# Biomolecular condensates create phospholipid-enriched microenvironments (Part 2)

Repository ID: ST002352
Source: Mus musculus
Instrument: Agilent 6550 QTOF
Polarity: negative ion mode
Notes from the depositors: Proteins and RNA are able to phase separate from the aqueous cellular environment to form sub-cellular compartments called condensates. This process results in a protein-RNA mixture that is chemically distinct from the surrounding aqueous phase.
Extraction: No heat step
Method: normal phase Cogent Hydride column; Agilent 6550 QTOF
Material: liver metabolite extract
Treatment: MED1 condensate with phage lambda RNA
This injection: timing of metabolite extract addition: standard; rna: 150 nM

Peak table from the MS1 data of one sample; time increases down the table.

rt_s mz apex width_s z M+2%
1384 644.337 7.0e3 13 - -
1385 705.845 2.2e4 95 - -
1385 541.905 1.4e4 93 - -
1385 397.915 1.2e4 34 - -
1385 784.818 9.5e3 37 - -
1385 511.876 9.2e3 66 - -
1385 104.021 7.7e3 14 - -
1385 619.873 7.7e3 19 - -
1386 614.852 1.7e4 90 - -
1386 395.870 1.5e4 6 - -
1386 197.959 1.3e4 86 - -
1386 771.806 1.2e4 65 - -
1386 704.846 1.2e4 72 - -
1386 632.860 1.0e4 77 - -
1386 481.888 9.6e3 38 - -
1386 435.888 8.3e3 16 - -
1387 407.903 1.5e4 94 - -
1387 404.907 1.1e4 81 - -
1387 526.892 1.0e4 82 - -
1387 417.881 7.2e3 15 - -
1387 678.842 6.8e3 13 - -
1388 248.939 3.1e4 126 - -
1388 136.992 1.8e4 115 - -
1388 508.881 1.3e4 78 - -
1388 620.871 8.0e3 26 - -
1389 232.980 3.5e4 163 - -
1389 449.386 1.5e4 70 - -
1389 751.802 1.4e4 68 - -
1389 530.878 1.0e4 6 - -
1390 420.918 2.1e4 120 - -
1390 513.910 1.0e4 34 - -
1390 565.858 1.0e4 25 - -
1390 524.891 9.3e3 71 - -
1390 508.380 7.9e3 22 - -
1390 156.946 7.7e3 18 - -
1390 980.016 7.4e3 18 - -
1391 811.813 1.0e4 66 - -
1392 390.934 6.9e3 13 - -
1393 174.956 4.1e4 197 - -
1393 157.001 1.6e4 112 - -
